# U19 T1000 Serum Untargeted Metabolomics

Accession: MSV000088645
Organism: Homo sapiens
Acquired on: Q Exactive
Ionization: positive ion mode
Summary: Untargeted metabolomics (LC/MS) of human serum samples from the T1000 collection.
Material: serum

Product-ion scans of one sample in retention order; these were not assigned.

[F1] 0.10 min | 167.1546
M/Z|Rel. Int.
84.960|1.00
102.970|0.14
120.981|0.05
125.987|0.06
143.997|0.06
167.155|0.11

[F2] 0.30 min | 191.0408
M/Z|Rel. Int.
62.982|0.07
80.948|0.09
82.945|0.01
83.022|0.01
128.024|0.01
132.988|0.07
134.019|0.09
135.003|0.29
173.030|0.19
174.014|0.02
174.034|0.01
174.149|0.01
174.998|0.01
191.041|1.00

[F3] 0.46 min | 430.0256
M/Z|Rel. Int.
62.982|0.04
80.948|0.06
104.993|0.13
116.993|0.17
196.035|0.83
197.039|0.06
221.004|0.25
372.067|1.00
373.071|0.16

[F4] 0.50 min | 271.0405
M/Z|Rel. Int.
80.948|0.10
82.945|0.09
90.977|0.08
104.993|0.27
116.993|0.07
135.003|0.28
140.017|1.00
141.020|0.08
165.014|0.07
166.032|0.10
182.027|0.64
183.031|0.06
208.043|0.43
225.070|0.07

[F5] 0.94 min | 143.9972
M/Z|Rel. Int.
79.018|0.04
84.960|1.00
100.112|0.13
102.970|0.17
114.115|0.06
120.981|0.05

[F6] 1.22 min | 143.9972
M/Z|Rel. Int.
84.960|1.00
100.112|0.14
102.970|0.15
114.115|0.07
120.981|0.05
121.967|0.04

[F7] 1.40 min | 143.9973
M/Z|Rel. Int.
84.960|1.00
100.112|0.12
102.970|0.16
114.115|0.06
120.981|0.05
121.966|0.04

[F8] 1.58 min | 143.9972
M/Z|Rel. Int.
84.960|1.00
100.112|0.13
102.970|0.19
114.115|0.05
120.981|0.05
121.966|0.03

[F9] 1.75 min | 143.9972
M/Z|Rel. Int.
81.070|0.03
84.960|1.00
100.112|0.12
102.970|0.14
114.115|0.05
120.981|0.05
121.966|0.03

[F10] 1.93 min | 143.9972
M/Z|Rel. Int.
79.018|0.03
84.960|1.00
100.112|0.16
102.970|0.17
114.115|0.07
120.981|0.06
121.966|0.04

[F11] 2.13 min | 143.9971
M/Z|Rel. Int.
84.960|1.00
100.112|0.18
102.970|0.15
114.115|0.09
120.024|0.03
120.981|0.05
121.966|0.06

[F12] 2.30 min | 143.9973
M/Z|Rel. Int.
72.081|0.03
84.960|1.00
100.112|0.22
102.970|0.14
114.115|0.13
120.981|0.04
121.966|0.07

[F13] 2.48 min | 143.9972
M/Z|Rel. Int.
72.081|0.04
84.960|1.00
100.112|0.26
102.970|0.15
114.115|0.15
120.024|0.03
120.981|0.05
121.966|0.10

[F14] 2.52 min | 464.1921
M/Z|Rel. Int.
199.076|0.13
213.091|1.00
214.095|0.14

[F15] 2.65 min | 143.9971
M/Z|Rel. Int.
72.081|0.04
84.960|1.00
100.112|0.27
102.970|0.14
114.115|0.18
120.981|0.05
121.966|0.12

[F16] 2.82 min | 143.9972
M/Z|Rel. Int.
72.081|0.04
84.960|1.00
100.112|0.32
102.970|0.15
114.115|0.20
120.024|0.03
120.981|0.05
121.966|0.14

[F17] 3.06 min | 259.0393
M/Z|Rel. Int.
56.965|0.09
151.007|0.06
169.018|0.13
176.986|0.06
187.028|0.06
194.997|0.60
196.000|0.04
213.007|1.00
214.011|0.08
218.013|0.04
231.018|0.07
236.023|0.07
243.029|0.03

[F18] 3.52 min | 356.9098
M/Z|Rel. Int.
63.015|0.04
77.038|0.03
80.948|0.06
90.977|1.00
220.935|0.55
277.257|0.04
288.922|0.24
324.778|0.04
336.998|0.05
338.122|0.05

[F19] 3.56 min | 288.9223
M/Z|Rel. Int.
85.029|0.04
90.977|1.00
201.055|0.13
220.935|0.23

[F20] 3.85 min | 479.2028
M/Z|Rel. Int.
90.977|0.05
91.892|0.04
142.939|0.33
164.921|1.00
167.086|0.49
168.089|0.07
345.137|0.03
412.116|0.03

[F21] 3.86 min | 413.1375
M/Z|Rel. Int.
80.948|0.12
89.060|0.04
90.977|0.13
91.890|0.04
103.039|0.04
142.939|1.00
220.935|0.05

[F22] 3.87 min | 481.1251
M/Z|Rel. Int.
80.948|0.06
90.977|0.14
91.891|0.09
97.065|0.05
136.929|0.05
142.939|0.40
164.921|1.00
168.089|0.09
278.895|0.06
296.907|0.06
351.113|0.05
396.396|0.05
418.670|0.05
438.982|0.06

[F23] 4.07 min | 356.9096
M/Z|Rel. Int.
80.948|0.06
82.945|0.04
90.977|1.00
91.891|0.04
109.983|0.04
124.008|0.04
184.900|0.03
214.211|0.04
220.935|0.68
229.952|0.04
277.792|0.04
280.114|0.04
288.923|0.28
309.872|0.04

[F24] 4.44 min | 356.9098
M/Z|Rel. Int.
80.948|0.05
90.977|1.00
128.991|0.03
220.935|0.58
288.922|0.17

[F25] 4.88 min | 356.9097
M/Z|Rel. Int.
82.945|0.04
90.977|1.00
91.891|0.07
100.024|0.03
220.935|0.67
288.922|0.30

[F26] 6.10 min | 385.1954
M/Z|Rel. Int.
55.069|0.03
62.982|0.21
90.977|0.09
153.940|0.03
206.961|0.03
303.900|0.03
312.031|0.03
317.207|1.00
318.210|0.20
343.221|0.09
345.238|0.10

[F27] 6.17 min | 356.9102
M/Z|Rel. Int.
64.939|0.04
90.977|1.00
91.096|0.05
91.992|0.05
98.852|0.05
144.869|0.05
162.154|0.05
162.990|0.05
220.935|0.50
288.922|0.16
307.750|0.05

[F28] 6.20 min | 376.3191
M/Z|Rel. Int.
80.948|0.05
90.977|0.61
91.892|0.05
97.065|0.05
175.187|0.05
185.030|0.05
212.806|0.05
348.211|0.05
376.319|1.00

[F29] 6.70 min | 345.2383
M/Z|Rel. Int.
62.982|0.06
64.978|0.12
80.948|0.11
82.945|0.09
89.060|0.09
90.977|1.00
91.892|0.07
99.044|0.03
151.097|0.05
158.964|0.10
184.889|0.04
236.907|0.06
304.895|0.03
345.239|0.15

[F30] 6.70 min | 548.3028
M/Z|Rel. Int.
90.977|0.07
111.044|0.03
119.086|1.00
120.089|0.11
133.065|0.14
135.080|0.03
263.128|0.04
345.238|0.06
398.203|0.03
